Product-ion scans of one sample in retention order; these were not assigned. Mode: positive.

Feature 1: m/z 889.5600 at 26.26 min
           m/z    intensidade
       269.201              2
       341.261              3
       342.281              4
       343.246              5
       344.287              3
       627.560             19
       628.555             30
       629.535            100
       630.186              3
       853.569              3
       860.514              4
       871.567             15
       872.570              3
       889.553              3

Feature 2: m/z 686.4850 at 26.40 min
           m/z    intensidade
       175.070              9
       193.115              8
       211.108              4
       228.130            100
       347.153              4
       403.191             15
       459.259             27
       613.401              5
       630.464              2
       668.605              4
       669.474             57
       670.208              2

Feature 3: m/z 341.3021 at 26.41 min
           m/z    intensidade
        81.111             14
        83.099              9
        85.118              6
        95.093             18
        97.112             19
       109.085             15
       111.118             11
       123.098             12
       125.116              4
       135.079              2
       137.102              9
       149.110              2
       151.112              5
       164.092              5
       165.113              5
       177.111             10
       178.110              3
       179.177              3
       193.192              2
       229.129              2
       247.208              4
       248.224              3
       249.228             10
       265.239              7
       266.235              8
       267.259             36
       284.166             47
       285.227            100
       323.268              7
       341.307             85

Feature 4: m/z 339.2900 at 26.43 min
           m/z    intensidade
        81.086             15
        95.087             18
        97.075             11
       107.112              4
       109.085             14
       111.111              8
       121.067             15
       123.077              8
       125.083              5
       135.081             22
       137.127              4
       139.068              5
       149.098             15
       151.115              8
       153.081              4
       161.066              4
       163.101              9
       165.129              6
       174.154              5
       175.097              4
       177.137              8
       181.146              3
       191.153              6
       195.210              4
       223.222              3
       247.215             46
       265.243            100
       281.139              7
       282.155             13
       283.163             97
       303.304             16
       304.282              4
       321.303             55
       322.281             11
       323.208             22
       324.188             11

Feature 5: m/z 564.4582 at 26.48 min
           m/z    intensidade
       270.268            100
       321.189             21
       382.226              3
       546.476             48

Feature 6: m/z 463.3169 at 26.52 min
           m/z    intensidade
       196.975              6
       290.214              5
       337.142              8
       341.355              7
       355.214              4
       379.311              4
       389.193              5
       390.302              4
       403.349              4
       407.214             55
       417.296              8
       419.336              3
       425.337             18
       427.287             12
       435.287              7
       445.296            100
       446.284             16
       448.267              9

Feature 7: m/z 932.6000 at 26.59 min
           m/z    intensidade
       286.952             72
       288.080             15
       421.298             10
       438.382              6
       439.506              6
       477.296              5
       546.555              5
       564.447              5
       581.408              7
       627.603             17
       635.408              6
       652.681              4
       668.659              5
       672.636              8
       674.618              5
       690.419              5
       691.477             17
       729.476              7
       736.699              5
       747.480             35
       785.628             13
       802.204              7
       803.514             30
       841.609              9
       858.740             12
       859.542             23
       872.568              7
       873.572              7
       876.643             16
       878.663              8
       890.214              4
       896.637             10
       897.633              7
       903.662             21
       914.685            100
       915.782             27

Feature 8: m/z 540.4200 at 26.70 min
           m/z    intensidade
       195.057              3
       270.223             58
       271.218             15
       272.281              2
       281.101              8
       288.239             13
       289.229              3
       295.123              2
       296.132              3
       297.119              2
       298.209              2
       304.240              2
       316.250              4
       344.261              9
       345.248              3
       358.182              8
       414.312              2
       466.327             10
       484.336             88
       485.004              3
       494.506              3
       496.448              3
       512.371              2
       521.450             36
       522.424             62
       523.414             10
       540.416            100

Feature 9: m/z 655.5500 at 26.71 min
           m/z    intensidade
       142.959             20
       144.979             30
       157.001             28
       159.041             32
       161.062             18
       169.076             18
       171.016             32
       172.028             19
       173.007             25
       185.073             38
       186.042             20
       187.030             19
       199.026             21
       200.134             18
       201.081             33
       213.056             37
       214.085             19
       267.165             37
       268.170             24
       295.223             18
       296.176             19
       313.175             27
       314.195             25
       341.248             85
       342.237             89
       343.299             26
       369.210             67
       370.239            100
       371.234             31
       521.342             30
       529.338             21
       581.389             24
       598.706             20
       599.352             75
       637.438             63
       638.314             40

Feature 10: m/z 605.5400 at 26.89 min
           m/z    intensidade
       135.054             10
       137.094              6
       149.093             10
       151.077              8
       163.103              7
       165.103              6
       177.113              5
       245.149              5
       246.199              6
       247.205             25
       248.181              8
       249.287             11
       263.210             14
       264.191             13
       265.220            100
       266.232             28
       267.225             43
       268.245              8
       314.260              5
       319.222             15
       320.250             20
       321.254             28
       322.261             10
       323.278              6
       340.344              5
       341.300             19
       342.295             26
       343.281             14
       530.517             11
       531.534             27
       548.647              5
       549.392             21
       550.268              5
       575.524              4
       587.461             29
       588.443              7

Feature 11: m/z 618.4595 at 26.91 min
           m/z    intensidade
       135.044              4
       184.043              4
       261.209              3
       265.258             11
       266.272              4
       277.293              3
       279.208             14
       315.244              3
       316.270              5
       321.361              5
       328.223              3
       335.316              6
       336.316              4
       337.295              4
       341.280              9
       342.351             12
       343.331             11
       363.196              5
       397.337              3
       455.349              3
       476.310              6
       477.343              4
       484.372              3
       489.312              4
       531.343             51
       543.570              6
       544.484              3
       545.447             10
       562.263              8
       563.333              3
       572.552              4
       582.592              6
       583.458             11
       600.378            100
       601.402             55
       609.471              5

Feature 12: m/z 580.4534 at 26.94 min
           m/z    intensidade
       270.224            100
       281.077              2
       337.163              9
       562.448             31
       580.459             83

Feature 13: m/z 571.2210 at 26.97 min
           m/z    intensidade
       197.123             15
       283.212              2
       339.959              9
       514.372              4
       515.308             16
       552.473              5
       554.052            100
       554.849              2
       562.933              5

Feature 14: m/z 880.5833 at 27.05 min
           m/z    intensidade
       184.029             28
       283.074              4
       286.847              3
       427.870              4
       542.331              3
       552.410             10
       570.381            100
       577.632              7
       579.567              5
       596.009              4
       604.799              3
       605.631              5
       607.508              4
       621.586             13
       622.572              4
       651.703              4
       654.654              3
       671.813              3
       695.437              4
       739.523              4
       740.666              3
       782.634              9
       789.613              4
       793.596             30
       794.546              6
       820.652              6
       821.615              7
       824.699              5
       826.765              7
       827.618              3
       834.637              5
       842.700              9
       844.703             18
       845.688             11
       862.637             87
       863.797             15

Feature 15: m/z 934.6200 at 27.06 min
           m/z    intensidade
       264.949              3
       282.999             17
       283.922              3
       287.007              3
       403.276              3
       611.286              2
       626.567              3
       635.661              3
       649.664              2
       650.477              4
       652.606             16
       654.650              3
       657.522              3
       673.545             11
       674.573            100
       675.600              6
       676.696              2
       691.421              4
       692.572              7
       703.368              2
       709.695              2
       744.594              2
       749.474              9
       793.706              4
       805.421              5
       843.526              6
       861.514              4
       878.681             18
       888.564              3
       890.509              4
       898.694              8
       899.616              5
       904.549              3
       905.736              7
       916.625             64
       917.754             12

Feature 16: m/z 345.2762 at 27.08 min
           m/z    intensidade
       121.025              6
       135.070              7
       147.068              5
       149.057              8
       161.083             12
       163.094              8
       175.106             15
       177.088              5
       189.132             18
       195.088              6
       201.122              4
       203.139             23
       209.174              7
       215.140              9
       217.156             13
       221.215              6
       223.133              8
       229.121              7
       231.140              5
       233.067              7
       235.122             11
       237.174              6
       243.095              6
       249.145             16
       257.183              4
       261.154             11
       263.161             19
       271.195              8
       275.153             10
       285.201             18
       288.265             18
       289.132             51
       295.190             25
       303.187              8
       313.224            100
       327.219             15

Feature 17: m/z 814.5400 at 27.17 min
           m/z    intensidade
       184.005              3
       603.561              6
       627.584             11
       628.587             16
       629.560            100
       630.165              5
       796.595              8

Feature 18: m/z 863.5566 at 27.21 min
           m/z    intensidade
       184.023              8
       510.393             35
       511.387             42
       539.403             10
       561.393              2
       603.626             20
       611.260              7
       612.463              2
       648.482              5
       649.471             14
       650.602              5
       651.663              7
       652.555             48
       653.579              3
       667.496              4
       677.627              6
       678.583             89
       721.709              2
       722.632              3
       765.677              5
       776.476              4
       777.995              2
       785.724              2
       791.493              3
       803.831              4
       804.685              4
       807.457              8
       817.624              5
       819.654              8
       820.551              3
       827.543             16
       828.483              4
       834.667              9
       845.632            100
       846.653             15
       854.319              2

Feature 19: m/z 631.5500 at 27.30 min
           m/z    intensidade
       145.038             10
       159.043              7
       161.082              9
       163.088             17
       164.084              8
       173.068              8
       175.088             10
       177.087              7
       187.074              8
       189.094             12
       190.106              7
       201.099              9
       203.116              9
       215.131              6
       216.129              7
       267.218             18
       268.211             18
       271.181             14
       272.199             16
       289.202             23
       290.201             24
       291.282              7
       327.242              9
       328.240             11
       341.269             17
       342.275             21
       343.273             10
       345.259             69
       346.249            100
       347.259             25
       538.593              7
       556.543             19
       557.511              9
       574.580             11
       575.415             15
       613.533              9

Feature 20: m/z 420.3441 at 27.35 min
           m/z    intensidade
       177.040             49
       270.255            100
       363.221              3
       364.166             16
       402.302              6

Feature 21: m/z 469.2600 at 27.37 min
           m/z    intensidade
       399.154             46
       399.772              3
       413.230              5
       433.274            100
       433.917              4
       451.347              5

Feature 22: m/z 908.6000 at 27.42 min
           m/z    intensidade
       280.972             10
       283.056             20
       545.375              6
       575.650              7
       578.405              7
       580.157              6
       610.399              6
       623.422              7
       625.489              6
       626.557              7
       628.653             18
       629.668             11
       647.500             15
       648.515             77
       650.508             67
       653.775              6
       665.415              5
       666.507              6
       712.378             15
       748.686              8
       754.214              6
       767.413              7
       779.711              6
       821.630              5
       836.931              7
       848.802              9
       849.728              5
       852.606             12
       862.649              9
       864.644              9
       872.505             10
       873.770             15
       878.602              9
       879.666             42
       890.571            100
       891.626             19

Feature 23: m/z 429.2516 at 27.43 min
           m/z    intensidade
       317.086              3
       318.906              3
       341.008              8
       373.191            100
       374.211              3
       411.311              6

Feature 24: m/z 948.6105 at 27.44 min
           m/z    intensidade
       275.163              3
       489.404              2
       527.416              8
       545.337              8
       583.472              3
       601.430              2
       629.552              4
       653.450              3
       707.426              5
       749.546              2
       763.403             10
       801.495             26
       819.472            100
       857.534             11
       875.576             32
       892.648              3
       912.718              3
       913.606             16
       930.645             18
       931.702             23

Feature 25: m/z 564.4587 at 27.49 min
           m/z    intensidade
       270.258            100
       321.179             29
       382.230              4
       508.495              2
       546.466             49
       547.468              4

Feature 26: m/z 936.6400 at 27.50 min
           m/z    intensidade
       283.100              2
       528.306              5
       529.405              4
       585.456              2
       638.327              4
       639.422              3
       640.445              2
       654.582              2
       675.569              3
       676.562             18
       677.479              3
       693.370              5
       694.401             19
       695.386             25
       732.439             16
       733.473             25
       749.544             13
       750.476             54
       751.429            100
       752.049              3
       788.498              4
       789.572             14
       806.372             12
       807.447             31
       845.657             10
       862.770              3
       863.556              8
       901.653             20
       918.627              3

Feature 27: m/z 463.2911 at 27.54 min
           m/z    intensidade
       184.030              2
       196.991              3
       363.199             75
       407.242             10
       427.301            100
       427.913              6
       433.288              9
       445.321             17
       446.249              3

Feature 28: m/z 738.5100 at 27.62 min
           m/z    intensidade
       183.990            100
       184.992             30
       186.007             13
       364.255              2
       375.249              2
       378.243              2
       597.602              6
       682.434              2
       720.403              7
       721.478             10

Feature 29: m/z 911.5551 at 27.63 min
           m/z    intensidade
       282.934             43
       627.296              2
       629.552             22
       649.520              2
       650.549              3
       651.519            100
       652.180              5
       669.544              5

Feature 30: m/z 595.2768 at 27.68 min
           m/z    intensidade
       184.017              3
       239.175             33
       321.982             25
       371.067              2
       539.323              5
       576.806              5
       577.642             12
       578.264            100

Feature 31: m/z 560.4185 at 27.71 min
           m/z    intensidade
       218.144              4
       239.174              7
       251.175             10
       279.198              7
       280.266              6
       288.322              4
       291.309              7
       298.323              9
       301.198              9
       304.230              7
       316.279              6
       317.346              5
       361.362              4
       397.391              5
       417.278             10
       419.339              5
       473.387             12
       490.402              4
       500.496             29
       501.475             16
       502.436              5
       503.485              4
       504.354            100
       514.411             13
       516.278              4
       518.422              5
       522.429             12
       524.360             15
       525.379             14
       530.400              7
       532.447              7
       541.704              9
       542.446             90
       543.419             73
       551.224              5
       551.983              6

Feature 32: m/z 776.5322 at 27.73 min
           m/z    intensidade
       184.031              8
       496.434              2
       577.557            100
       578.490              2
       591.574             27
       758.602             24

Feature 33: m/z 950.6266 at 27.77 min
           m/z    intensidade
       543.326              2
       597.212              5
       653.244             24
       690.544              2
       691.369              7
       709.317             83
       747.414             17
       765.358            100
       766.308              2
       803.559              8
       821.369             16
       859.630              6
       877.414              3

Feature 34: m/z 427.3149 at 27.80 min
           m/z    intensidade
       327.209             67
       345.213              4
       371.232              8
       381.364              1
       397.309             11
       408.394              1
       409.320             15
       410.342              1
       427.319            100

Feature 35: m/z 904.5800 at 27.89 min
           m/z    intensidade
       259.125             13
       385.135             11
       468.169              9
       486.725             19
       509.621             11
       518.512             10
       522.521             10
       545.354             10
       552.495             10
       570.483             10
       571.387             16
       591.597             13
       594.452             22
       605.731             23
       620.418             18
       624.252             15
       642.511             11
       662.599              9
       691.398             10
       708.568             26
       749.914             12
       803.517             12
       831.516             11
       832.290             22
       848.606             43
       850.728             32
       851.346             11
       858.791             19
       866.776             12
       868.708             52
       869.797             21
       875.730             14
       876.632             15
       886.773            100
       887.777             63
       889.039             17

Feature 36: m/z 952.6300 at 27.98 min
           m/z    intensidade
       544.269              3
       545.350              2
       599.358              4
       652.841              4
       653.630              4
       654.420             14
       655.288             15
       691.248              4
       692.438             13
       693.374              7
       709.342             16
       710.404             49
       711.343             62
       712.133              2
       748.447             10
       749.427             23
       765.519             12
       766.430             52
       767.376            100
       804.611              4
       805.534              8
       822.771             10
       823.533             17
       861.603              6
       879.076              2
       879.687              2
       896.363              3
       934.688              6
       935.590              3

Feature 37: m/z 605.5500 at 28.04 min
           m/z    intensidade
       135.021              7
       137.038              6
       149.050              7
       151.071              7
       153.066              4
       163.055              5
       165.085              6
       177.168              3
       179.128              4
       239.187              7
       247.178             23
       248.139              4
       249.236              9
       263.259              4
       264.276              4
       265.199            100
       266.215             16
       267.216             41
       275.238              3
       293.235             17
       303.247              3
       319.228              5
       320.207              6
       321.224             31
       322.210              4
       323.304              4
       341.263              9
       342.268              9
       343.275              5
       349.270              8
       530.586              5
       531.495             21
       548.715              3
       549.406             14
       587.451             15
       588.532              5

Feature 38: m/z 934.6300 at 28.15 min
           m/z    intensidade
       527.303              7
       583.368              3
       637.290              3
       639.513              4
       674.601              3
       675.489              4
       693.359             28
       731.444             23
       749.386            100
       750.102              3
       787.490             12
       805.413             25
       843.626             10
       861.400              7
       899.643             12
       916.763              3
       934.642              3

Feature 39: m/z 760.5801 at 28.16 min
           m/z    intensidade
       184.028            100
       504.390              3
       522.323             27
       575.521              7
       603.625              2
       606.572              3
       619.601              2
       742.586             12
       743.556              2

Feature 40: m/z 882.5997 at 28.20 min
           m/z    intensidade
       184.072             17
       283.127              8
       526.538              3
       544.333             35
       545.250              4
       572.400             23
       578.286              3
       598.299              3
       600.617              4
       610.349              4
       621.530              7
       622.513             26
       623.378              7
       624.530              4
       627.596             17
       648.444              5
       653.717              3
       664.583              5
       683.575              6
       697.487              4
       701.451              5
       741.542              4
       781.575              5
       782.615              5
       784.624              6
       795.609             18
       804.841              5
       822.658              8
       823.642              6
       836.596              7
       844.763              4
       846.707             13
       847.704              9
       858.525              4
       864.529            100
       865.645             21

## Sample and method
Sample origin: Homo sapiens
Acquired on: LTQ Orbitrap Velos
Preparation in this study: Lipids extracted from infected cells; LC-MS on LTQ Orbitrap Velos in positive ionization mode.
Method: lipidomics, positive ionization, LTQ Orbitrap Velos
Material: cells
Dose: MOI 5
Time: 0 h post-infection
Treatment: icSARS-CoV delta ORF6 mutant infection
Strain: 2B4
Dataset: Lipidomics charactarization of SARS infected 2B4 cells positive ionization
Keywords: proteomics
Accession: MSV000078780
